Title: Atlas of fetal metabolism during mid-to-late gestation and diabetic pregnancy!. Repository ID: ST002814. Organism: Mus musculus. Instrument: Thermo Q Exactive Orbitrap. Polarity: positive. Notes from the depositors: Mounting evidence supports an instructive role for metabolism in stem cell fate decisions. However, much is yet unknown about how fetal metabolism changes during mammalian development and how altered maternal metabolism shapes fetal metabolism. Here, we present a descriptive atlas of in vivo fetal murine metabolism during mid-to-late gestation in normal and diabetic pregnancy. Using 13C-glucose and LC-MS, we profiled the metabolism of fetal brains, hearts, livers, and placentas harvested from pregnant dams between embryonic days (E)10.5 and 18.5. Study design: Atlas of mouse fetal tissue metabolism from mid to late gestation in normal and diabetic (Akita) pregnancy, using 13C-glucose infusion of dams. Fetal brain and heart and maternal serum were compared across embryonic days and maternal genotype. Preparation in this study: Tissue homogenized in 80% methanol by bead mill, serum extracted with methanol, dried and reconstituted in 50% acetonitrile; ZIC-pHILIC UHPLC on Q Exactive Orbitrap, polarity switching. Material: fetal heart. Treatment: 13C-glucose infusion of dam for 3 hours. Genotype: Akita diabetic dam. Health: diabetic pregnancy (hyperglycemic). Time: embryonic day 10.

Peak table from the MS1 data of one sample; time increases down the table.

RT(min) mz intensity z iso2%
3.20 101.0603 7.9e4 - -
3.20 180.1021 4.8e4 - -
3.20 189.1237 4.5e4 - -
3.20 219.1343 3.9e4 - -
3.20 238.0933 2.8e4 - -
3.20 218.0566 2.7e4 - -
3.20 241.0006 2.0e4 - -
3.20 378.0715 2.0e4 - -
3.25 317.1497 1.4e5 - -
3.25 271.2745 1.1e5 - -
3.25 190.0501 7.8e4 - -
3.25 212.0848 7.5e4 - -
3.25 206.0814 7.2e4 - -
3.25 170.0814 6.2e4 - -
3.25 219.0187 6.2e4 - -
3.25 230.0849 3.7e4 - -
3.25 122.0241 3.6e4 - -
3.25 260.1608 2.5e4 - -
3.25 212.1167 2.4e4 - -
3.25 148.0429 2.0e4 - -
3.25 231.1434 1.8e4 - -
3.25 154.1076 1.5e4 - -
3.25 199.1696 1.5e4 - -
3.25 248.1132 1.5e4 - -
3.30 203.1030 3.7e4 - -
3.30 268.0893 3.4e4 - -
3.30 225.1234 2.7e4 - -
3.30 113.0350 2.5e4 - -
3.30 254.1023 1.9e4 - -
3.30 178.0358 1.9e4 - -
3.30 416.0283 1.7e4 - -
3.30 236.0451 1.6e4 - -
3.30 262.1935 1.6e4 - -
3.30 187.1162 1.3e4 - -
3.36 271.1142 1.2e5 - -
3.36 342.2024 2.5e4 - -
3.36 268.0922 2.4e4 - -
3.42 272.1178 4.4e4 - -
3.42 212.0541 2.6e4 - -
3.42 217.0824 2.6e4 - -
